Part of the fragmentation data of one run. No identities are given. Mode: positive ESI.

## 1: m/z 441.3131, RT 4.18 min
(131.072, 835)
(169.050, 704)
(192.047, 999)
(196.119, 737)
(196.856, 491)
(197.054, 818)
(207.776, 442)
(228.133, 524)
(232.916, 491)
(234.765, 475)
(277.137, 540)
(302.031, 475)
(322.931, 524)
(330.187, 573)
(347.217, 655)
(349.312, 655)
(375.103, 852)
(375.894, 295)
(379.862, 426)
(387.286, 622)
(391.341, 459)
(405.099, 671)
(415.124, 344)
(416.126, 737)
(420.125, 606)
(421.211, 475)
(427.354, 835)
(439.224, 540)
(439.270, 688)
(439.758, 393)

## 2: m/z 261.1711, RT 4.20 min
(98.870, 525)
(99.114, 999)
(101.054, 762)
(132.857, 762)
(136.006, 609)
(139.079, 965)
(180.104, 762)
(182.128, 575)
(204.113, 169)
(220.085, 914)
(221.031, 491)
(221.934, 474)
(224.130, 829)
(227.902, 609)
(258.837, 609)
(259.003, 288)
(259.074, 525)
(259.118, 575)

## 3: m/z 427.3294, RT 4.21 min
(150.061, 586)
(152.936, 65)
(167.072, 261)
(175.079, 358)
(205.046, 565)
(205.083, 380)
(210.091, 467)
(223.068, 348)
(227.056, 271)
(227.137, 435)
(261.958, 206)
(273.110, 337)
(279.151, 413)
(307.139, 282)
(333.965, 543)
(342.201, 239)
(357.974, 391)
(358.053, 358)
(365.135, 424)
(368.023, 250)
(371.244, 413)
(377.222, 489)
(380.960, 326)
(384.089, 608)
(384.179, 402)
(389.128, 261)
(399.245, 424)
(411.180, 478)
(413.212, 445)
(425.251, 999)
(425.292, 304)

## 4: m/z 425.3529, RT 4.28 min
(151.047, 835)
(156.064, 507)
(180.144, 641)
(222.833, 537)
(229.138, 388)
(232.087, 507)
(234.933, 477)
(238.143, 417)
(246.909, 537)
(248.911, 537)
(249.109, 492)
(258.133, 865)
(273.110, 537)
(273.163, 551)
(296.034, 313)
(307.146, 507)
(333.126, 551)
(336.213, 775)
(349.129, 477)
(377.218, 537)
(381.081, 537)
(385.115, 164)
(391.242, 268)
(393.264, 477)
(394.231, 477)
(400.116, 671)
(405.219, 507)
(405.283, 626)
(407.244, 567)
(409.182, 492)
(413.119, 373)
(423.195, 656)
(423.242, 999)
(423.256, 656)
(423.269, 462)

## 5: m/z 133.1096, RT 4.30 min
(92.051, 999)
(106.071, 740)

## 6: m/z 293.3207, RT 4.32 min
(111.076, 532)
(140.106, 454)
(142.127, 454)
(160.132, 921)
(163.847, 571)
(184.077, 805)
(187.895, 208)
(228.025, 493)
(250.864, 221)
(251.084, 493)
(272.101, 714)
(272.968, 480)
(273.222, 506)
(274.226, 675)
(275.228, 584)
(277.206, 350)
(284.119, 766)
(289.748, 584)
(291.185, 999)
(291.678, 649)

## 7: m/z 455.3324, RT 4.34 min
(137.043, 465)
(164.127, 476)
(166.093, 534)
(207.785, 581)
(221.131, 476)
(233.788, 627)
(241.121, 488)
(243.898, 616)
(254.139, 662)
(267.116, 430)
(295.161, 662)
(308.808, 441)
(310.103, 534)
(311.166, 430)
(319.351, 685)
(342.038, 465)
(351.208, 639)
(357.951, 627)
(359.175, 511)
(393.911, 523)
(402.208, 465)
(412.024, 755)
(415.123, 604)
(420.133, 743)
(432.180, 453)
(439.249, 441)
(443.228, 604)
(451.874, 441)
(452.166, 488)
(452.961, 708)
(453.197, 883)
(453.250, 999)

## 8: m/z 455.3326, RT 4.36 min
(102.067, 597)
(123.988, 569)
(133.091, 791)
(164.924, 430)
(208.117, 721)
(227.289, 500)
(252.970, 263)
(265.133, 610)
(267.119, 500)
(273.087, 818)
(317.987, 569)
(318.115, 472)
(323.149, 166)
(341.178, 777)
(341.207, 832)
(344.922, 444)
(355.208, 291)
(359.288, 291)
(365.007, 250)
(365.078, 416)
(414.285, 652)
(417.303, 361)
(427.893, 388)
(435.267, 402)
(446.308, 444)
(453.101, 791)
(453.211, 721)
(453.292, 652)
(453.381, 999)
(453.508, 763)
(453.813, 902)

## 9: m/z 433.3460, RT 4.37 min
(109.062, 298)
(110.975, 216)
(111.080, 286)
(121.098, 175)
(134.137, 187)
(138.971, 146)
(150.148, 263)
(157.090, 275)
(163.168, 397)
(167.818, 345)
(171.098, 181)
(210.175, 234)
(227.128, 438)
(228.136, 257)
(235.104, 275)
(245.137, 999)
(271.127, 175)
(285.859, 222)
(287.348, 199)
(357.225, 251)
(364.934, 210)
(373.155, 228)
(374.032, 169)
(389.234, 321)
(395.188, 245)
(397.217, 549)
(398.218, 199)
(399.229, 315)
(409.862, 164)
(411.342, 222)
(413.249, 129)
(415.234, 777)
(416.230, 286)
(418.157, 263)
(428.976, 210)
(431.213, 286)

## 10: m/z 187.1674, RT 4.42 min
(100.934, 999)
(125.990, 436)
(127.096, 703)
(141.095, 535)
(141.983, 689)
(143.955, 535)
(145.103, 619)
(145.953, 633)
(163.112, 619)
(165.986, 619)
(170.082, 506)
(170.118, 633)
(184.991, 506)

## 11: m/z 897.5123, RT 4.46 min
(185.056, 874)
(193.766, 609)
(254.111, 687)
(267.058, 999)
(361.184, 562)
(427.132, 671)
(441.257, 827)
(477.922, 687)
(518.968, 734)
(602.719, 796)
(607.874, 750)
(629.147, 546)
(630.165, 625)
(637.037, 702)
(658.350, 562)
(663.071, 562)
(665.178, 671)
(707.135, 562)
(792.248, 671)
(804.888, 718)
(822.157, 780)
(834.458, 562)
(842.143, 609)
(848.640, 890)
(850.171, 546)
(865.328, 718)
(871.108, 625)
(879.739, 546)
(882.284, 609)
(884.254, 640)
(890.002, 702)
(893.341, 796)
(894.245, 702)

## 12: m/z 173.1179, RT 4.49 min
(126.957, 723)
(127.116, 689)
(131.932, 706)
(132.003, 741)
(133.077, 672)
(135.003, 569)
(144.029, 706)
(145.031, 948)
(152.081, 310)
(154.963, 396)
(155.111, 758)
(158.119, 999)
(160.094, 844)

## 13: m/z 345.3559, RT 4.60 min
(102.087, 467)
(165.067, 303)
(167.087, 213)
(191.106, 295)
(203.182, 368)
(220.097, 246)
(226.215, 999)
(226.238, 270)
(227.215, 385)
(231.091, 213)
(262.886, 368)
(263.748, 336)
(273.074, 328)
(280.226, 221)
(287.855, 139)
(298.184, 475)
(300.077, 205)
(301.945, 98)
(302.211, 164)
(309.200, 295)
(311.222, 270)
(329.241, 352)

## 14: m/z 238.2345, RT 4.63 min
(123.134, 639)
(130.867, 539)
(142.080, 979)
(143.135, 200)
(149.009, 819)
(149.053, 999)
(173.102, 539)
(191.001, 939)
(219.174, 839)
(236.159, 879)

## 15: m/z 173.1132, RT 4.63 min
(76.934, 127)
(107.961, 222)
(113.016, 729)
(114.947, 618)
(132.001, 587)
(133.075, 539)
(133.926, 587)
(154.970, 713)
(158.004, 999)
(158.120, 888)
(171.059, 444)
(171.134, 999)

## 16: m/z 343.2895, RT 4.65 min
(125.060, 164)
(171.098, 328)
(179.109, 410)
(206.865, 82)
(217.152, 151)
(221.114, 534)
(226.216, 479)
(227.221, 547)
(240.231, 424)
(240.788, 602)
(241.230, 999)
(243.156, 438)
(295.230, 739)
(307.226, 684)
(307.739, 712)
(325.256, 767)
(327.197, 561)
(331.211, 137)
(341.230, 506)

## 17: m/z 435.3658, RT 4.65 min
(97.974, 734)
(146.047, 558)
(158.039, 162)
(188.051, 411)
(203.014, 455)
(203.065, 500)
(203.105, 617)
(245.161, 573)
(251.056, 646)
(281.970, 382)
(300.995, 485)
(314.090, 338)
(330.079, 470)
(331.117, 734)
(333.206, 367)
(343.199, 485)
(347.184, 367)
(371.965, 279)
(373.179, 558)
(375.215, 176)
(375.963, 587)
(376.299, 206)
(379.238, 426)
(387.235, 587)
(391.900, 705)
(393.099, 470)
(401.203, 602)
(415.262, 455)
(417.206, 440)
(417.865, 617)
(433.165, 279)
(433.219, 999)
(433.256, 529)

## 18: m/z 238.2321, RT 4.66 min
(146.933, 790)
(149.129, 999)
(181.074, 906)
(196.967, 325)
(199.067, 836)
(199.967, 906)
(219.018, 744)
(223.202, 883)
(236.210, 720)

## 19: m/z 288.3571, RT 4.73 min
(122.107, 693)
(131.000, 741)
(133.119, 999)
(147.121, 709)
(155.811, 628)
(168.926, 548)
(169.017, 516)
(183.115, 532)
(197.015, 516)
(204.093, 467)
(214.985, 790)
(216.941, 628)
(239.854, 725)
(241.233, 774)
(271.189, 806)
(286.284, 516)

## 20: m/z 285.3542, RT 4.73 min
(90.989, 220)
(121.107, 493)
(124.931, 143)
(177.030, 428)
(178.099, 220)
(184.218, 259)
(188.876, 480)
(193.991, 467)
(228.967, 584)
(237.153, 532)
(240.235, 999)
(241.249, 454)
(247.213, 272)
(250.984, 713)
(268.132, 532)
(282.760, 182)
(283.741, 246)

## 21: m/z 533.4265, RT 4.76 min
(124.996, 586)
(143.042, 634)
(202.100, 523)
(207.066, 412)
(221.928, 602)
(222.136, 586)
(259.195, 761)
(299.777, 634)
(301.174, 872)
(310.861, 428)
(313.216, 586)
(317.183, 729)
(323.007, 476)
(335.148, 507)
(366.159, 634)
(374.872, 586)
(382.228, 444)
(397.248, 539)
(419.249, 539)
(422.232, 602)
(431.197, 492)
(434.347, 634)
(446.948, 697)
(449.796, 618)
(470.064, 650)
(475.905, 682)
(484.289, 396)
(485.187, 586)
(487.350, 650)
(496.273, 618)
(505.316, 713)
(513.313, 396)
(518.323, 729)
(526.520, 761)
(530.341, 602)
(531.363, 999)

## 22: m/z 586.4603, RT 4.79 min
(134.087, 717)
(151.008, 675)
(155.104, 928)
(162.102, 577)
(163.122, 774)
(177.112, 647)
(188.106, 647)
(190.122, 591)
(197.051, 605)
(227.968, 717)
(231.143, 830)
(265.143, 745)
(293.084, 633)
(297.103, 619)
(307.855, 802)
(338.878, 619)
(349.197, 675)
(358.942, 774)
(370.103, 675)
(393.059, 985)
(401.104, 703)
(401.152, 619)
(420.933, 745)
(457.249, 577)
(481.984, 577)
(482.268, 647)
(489.959, 858)
(496.539, 619)
(525.384, 605)
(529.199, 872)
(553.774, 633)
(554.069, 633)
(569.386, 591)
(581.399, 999)
(583.338, 591)
(584.868, 886)

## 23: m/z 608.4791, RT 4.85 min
(92.006, 822)
(146.092, 580)
(171.138, 838)
(177.110, 886)
(221.139, 999)
(226.954, 628)
(294.848, 870)
(297.172, 596)
(303.059, 822)
(307.199, 741)
(313.188, 661)
(320.177, 790)
(353.220, 838)
(380.111, 999)
(401.212, 757)
(423.239, 645)
(438.004, 725)
(443.216, 645)
(467.204, 645)
(467.264, 967)
(467.565, 967)
(474.930, 725)
(509.314, 773)
(515.060, 693)
(516.325, 580)
(519.273, 773)
(547.960, 854)
(560.377, 854)
(576.721, 596)
(585.436, 580)
(587.209, 790)
(587.396, 709)
(605.328, 822)
(605.851, 612)
(606.330, 693)
(606.796, 741)

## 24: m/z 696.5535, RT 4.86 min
(135.001, 488)
(137.059, 616)
(171.137, 964)
(243.169, 813)
(259.167, 557)
(280.259, 522)
(283.111, 604)
(319.192, 465)
(324.966, 441)
(327.176, 534)
(338.262, 465)
(343.996, 581)
(360.193, 569)
(377.029, 441)
(406.177, 441)
(420.175, 453)
(447.259, 488)
(495.263, 488)
(509.229, 557)
(509.283, 546)
(521.074, 604)
(573.677, 616)
(583.310, 592)
(608.857, 465)
(626.595, 999)
(639.385, 511)
(640.654, 592)
(652.701, 627)
(682.034, 592)
(685.406, 604)
(693.839, 627)
(693.905, 616)
(694.372, 592)
(694.433, 441)
(694.521, 465)
(694.917, 511)

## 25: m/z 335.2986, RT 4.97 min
(120.123, 155)
(130.974, 589)
(137.059, 566)
(153.014, 455)
(201.944, 389)
(204.989, 189)
(213.883, 344)
(219.941, 478)
(220.998, 389)
(223.091, 500)
(227.854, 478)
(241.026, 566)
(242.090, 500)
(244.999, 322)
(252.152, 478)
(254.187, 489)
(258.961, 400)
(260.889, 644)
(261.005, 500)
(265.113, 644)
(272.873, 333)
(276.941, 289)
(290.890, 522)
(291.104, 366)
(291.882, 455)
(299.223, 389)
(304.950, 544)
(310.033, 144)
(315.042, 366)
(315.201, 355)
(316.287, 344)
(318.658, 189)
(319.280, 433)
(333.163, 911)
(333.199, 999)

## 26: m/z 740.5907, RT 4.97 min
(130.883, 319)
(135.003, 474)
(171.136, 999)
(178.109, 327)
(189.095, 379)
(239.151, 534)
(253.103, 362)
(291.155, 319)
(327.211, 293)
(361.230, 396)
(415.233, 362)
(455.234, 327)
(458.714, 327)
(532.256, 422)
(556.896, 310)
(567.137, 293)
(567.492, 387)
(573.318, 362)
(574.329, 336)
(599.373, 482)
(605.008, 310)
(616.129, 405)
(637.911, 301)
(647.561, 344)
(648.209, 491)
(649.978, 422)
(654.898, 327)
(679.095, 353)
(696.892, 319)
(708.416, 448)
(729.919, 293)
(731.032, 310)
(737.416, 387)
(737.956, 422)
(738.462, 646)
(738.931, 319)

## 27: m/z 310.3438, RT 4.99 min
(149.129, 641)
(160.062, 999)
(161.123, 226)
(167.103, 791)
(183.129, 735)
(196.000, 565)
(206.785, 980)
(209.124, 772)
(210.787, 923)
(225.108, 942)
(239.044, 622)
(239.072, 791)
(241.249, 207)
(242.084, 603)
(251.164, 622)
(253.116, 829)
(259.074, 339)
(262.763, 170)
(308.242, 848)

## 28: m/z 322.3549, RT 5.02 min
(106.870, 306)
(121.085, 292)
(140.039, 836)
(146.056, 347)
(222.863, 347)
(249.728, 353)
(277.100, 299)
(277.256, 387)
(277.282, 238)
(281.009, 299)
(283.238, 320)
(283.295, 299)
(283.935, 170)
(303.066, 190)
(304.760, 612)
(305.252, 394)
(307.188, 204)
(312.945, 265)
(313.764, 877)
(314.217, 306)
(314.269, 999)
(314.763, 306)
(315.074, 197)
(320.195, 285)

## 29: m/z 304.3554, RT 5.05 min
(133.983, 349)
(136.008, 325)
(159.076, 382)
(164.010, 479)
(168.934, 398)
(183.040, 390)
(186.165, 89)
(193.996, 284)
(217.196, 536)
(222.788, 439)
(231.185, 325)
(247.000, 431)
(251.252, 276)
(257.038, 268)
(257.261, 325)
(261.867, 244)
(268.269, 276)
(276.987, 211)
(282.753, 317)
(286.271, 999)

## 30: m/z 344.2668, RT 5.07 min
(122.076, 819)
(154.099, 999)
(161.998, 739)
(162.029, 979)
(175.037, 799)
(181.125, 919)
(190.968, 759)
(240.233, 799)
(251.946, 500)
(336.990, 520)

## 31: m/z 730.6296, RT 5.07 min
(95.089, 666)
(151.071, 421)
(171.137, 876)
(172.138, 824)
(211.154, 841)
(233.098, 438)
(281.717, 631)
(296.198, 964)
(304.960, 456)
(317.126, 561)
(330.900, 631)
(336.921, 491)
(359.210, 929)
(360.191, 579)
(379.463, 368)
(399.126, 579)
(401.176, 841)
(419.241, 456)
(439.241, 631)
(476.079, 666)
(494.112, 508)
(502.136, 386)
(571.876, 596)
(575.345, 368)
(584.223, 526)
(592.495, 648)
(607.080, 736)
(607.350, 386)
(611.303, 614)
(676.392, 631)
(688.127, 666)
(693.414, 754)
(713.401, 999)
(721.948, 386)
(727.352, 666)
(728.292, 456)

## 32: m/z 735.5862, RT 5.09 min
(106.096, 643)
(107.969, 525)
(131.070, 779)
(149.097, 474)
(188.065, 846)
(203.994, 694)
(207.134, 474)
(223.104, 660)
(225.105, 593)
(264.919, 762)
(311.093, 593)
(322.142, 643)
(323.089, 542)
(359.036, 999)
(362.835, 508)
(412.017, 491)
(419.090, 660)
(437.184, 440)
(510.370, 779)
(514.951, 694)
(526.973, 626)
(562.952, 677)
(581.068, 508)
(613.293, 559)
(631.005, 609)
(634.198, 677)
(649.193, 491)
(649.761, 508)
(673.219, 525)
(697.423, 643)
(703.421, 474)
(703.717, 660)
(718.488, 609)
(731.437, 626)
(732.368, 575)
(733.424, 559)

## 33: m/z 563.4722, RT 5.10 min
(122.031, 433)
(124.119, 469)
(139.077, 806)
(139.923, 481)
(177.113, 602)
(208.986, 469)
(217.141, 493)
(236.960, 590)
(238.008, 529)
(271.164, 373)
(281.136, 565)
(305.172, 349)
(309.799, 229)
(344.232, 385)
(363.203, 349)
(368.180, 325)
(376.218, 421)
(376.257, 481)
(411.274, 590)
(429.265, 361)
(441.095, 397)
(441.304, 385)
(485.288, 578)
(501.272, 277)
(501.816, 373)
(503.386, 457)
(505.714, 289)
(506.269, 505)
(507.268, 373)
(519.000, 614)
(525.307, 361)
(538.490, 698)
(554.219, 241)
(561.300, 806)
(561.337, 999)
(561.395, 457)

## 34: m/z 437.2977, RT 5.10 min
(87.007, 733)
(93.060, 982)
(131.976, 899)
(146.812, 100)
(155.032, 799)
(156.037, 999)
(173.150, 799)
(201.856, 533)
(208.043, 450)
(225.114, 649)
(241.997, 500)
(243.010, 216)
(251.123, 333)
(284.784, 316)
(288.875, 450)
(289.924, 483)
(293.172, 816)
(298.137, 533)
(308.868, 133)
(317.215, 816)
(323.808, 483)
(328.108, 400)
(344.945, 633)
(360.962, 766)
(369.177, 433)
(380.188, 649)
(382.913, 500)
(401.216, 999)
(401.284, 599)
(417.276, 566)
(418.276, 783)
(434.239, 466)
(435.139, 433)
(435.202, 716)
(435.239, 849)
(435.274, 733)

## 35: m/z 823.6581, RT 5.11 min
(262.983, 583)
(288.888, 957)
(312.927, 749)
(332.767, 749)
(342.978, 812)
(346.891, 957)
(353.197, 728)
(365.177, 812)
(383.921, 895)
(393.087, 936)
(397.113, 895)
(452.031, 583)
(458.654, 666)
(464.442, 645)
(469.179, 999)
(521.305, 520)
(521.346, 520)
(544.848, 687)
(631.290, 583)
(645.957, 562)
(654.247, 604)
(657.217, 999)
(663.373, 541)
(669.949, 853)
(679.333, 687)
(680.346, 562)
(694.111, 770)
(716.904, 874)
(734.830, 812)
(735.375, 666)
(763.470, 666)
(765.021, 541)
(773.365, 749)
(787.053, 874)
(818.060, 541)
(821.393, 645)

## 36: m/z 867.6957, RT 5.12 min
(109.066, 832)
(132.985, 740)
(135.001, 795)
(165.054, 703)
(196.884, 795)
(237.140, 869)
(243.848, 758)
(247.870, 684)
(249.112, 813)
(313.096, 740)
(323.225, 629)
(325.217, 999)
(351.196, 925)
(403.019, 666)
(437.179, 555)
(437.208, 740)
(438.195, 795)
(450.944, 721)
(453.250, 555)
(533.064, 666)
(541.180, 592)
(559.171, 703)
(600.699, 832)
(697.239, 906)
(706.701, 740)
(709.402, 610)
(712.973, 592)
(724.409, 721)
(740.943, 721)
(813.883, 813)
(821.324, 851)
(831.506, 703)
(833.831, 721)
(835.838, 610)
(836.217, 906)
(849.550, 647)

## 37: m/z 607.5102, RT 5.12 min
(142.059, 317)
(162.995, 999)
(183.128, 888)
(193.066, 824)
(199.090, 428)
(211.079, 666)
(213.107, 523)
(249.102, 634)
(285.896, 571)
(344.885, 523)
(349.196, 650)
(352.921, 317)
(383.204, 698)
(384.214, 602)
(401.215, 602)
(436.235, 539)
(437.999, 539)
(455.880, 380)
(471.955, 523)
(516.225, 619)
(516.948, 619)
(521.010, 396)
(553.320, 587)
(554.345, 412)
(564.406, 412)
(571.299, 539)
(573.342, 745)
(573.409, 587)
(589.361, 602)
(591.343, 380)
(600.811, 396)
(604.543, 555)
(605.096, 444)
(605.271, 951)
(605.356, 523)
(605.928, 507)

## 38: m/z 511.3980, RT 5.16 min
(95.897, 539)
(147.145, 434)
(171.138, 999)
(239.167, 617)
(240.936, 578)
(245.068, 368)
(267.158, 539)
(267.184, 355)
(287.146, 644)
(306.853, 617)
(306.979, 381)
(308.987, 644)
(315.184, 578)
(318.950, 460)
(336.943, 355)
(341.241, 447)
(345.795, 434)
(353.205, 434)
(356.950, 670)
(375.215, 342)
(378.340, 434)
(397.783, 381)
(417.271, 473)
(419.836, 578)
(422.833, 421)
(428.886, 407)
(473.179, 407)
(492.295, 394)
(492.326, 578)
(499.082, 526)
(508.797, 565)
(509.246, 434)
(509.320, 591)
(509.333, 526)
(509.351, 736)
(509.556, 355)

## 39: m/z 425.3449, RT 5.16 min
(133.084, 775)
(156.980, 603)
(162.097, 551)
(177.054, 740)
(212.130, 672)
(221.040, 861)
(233.116, 878)
(249.143, 327)
(255.159, 517)
(286.041, 637)
(314.199, 482)
(325.120, 861)
(330.871, 637)
(331.001, 775)
(332.215, 740)
(334.002, 224)
(340.201, 672)
(341.230, 465)
(349.059, 913)
(361.060, 500)
(365.014, 689)
(366.932, 568)
(367.184, 758)
(382.185, 603)
(383.138, 999)
(384.191, 672)
(387.167, 448)
(389.886, 603)
(407.236, 327)
(422.261, 586)
(422.379, 344)
(422.756, 809)
(423.227, 620)
(423.268, 672)
(423.730, 689)

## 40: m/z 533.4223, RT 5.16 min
(97.066, 796)
(123.041, 661)
(171.139, 999)
(250.146, 796)
(266.934, 898)
(277.170, 542)
(325.195, 610)
(329.100, 576)
(334.176, 644)
(340.969, 542)
(341.233, 576)
(349.193, 610)
(351.214, 627)
(369.249, 542)
(375.022, 746)
(420.998, 576)
(421.203, 576)
(445.985, 644)
(446.094, 474)
(458.275, 711)
(476.405, 440)
(480.029, 576)
(488.862, 423)
(489.140, 644)
(494.306, 440)
(496.915, 491)
(499.304, 525)
(513.259, 559)
(515.967, 576)
(523.311, 779)
(531.302, 965)
(531.361, 779)

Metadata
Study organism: Homo sapiens
Instrument: maXis
Dataset: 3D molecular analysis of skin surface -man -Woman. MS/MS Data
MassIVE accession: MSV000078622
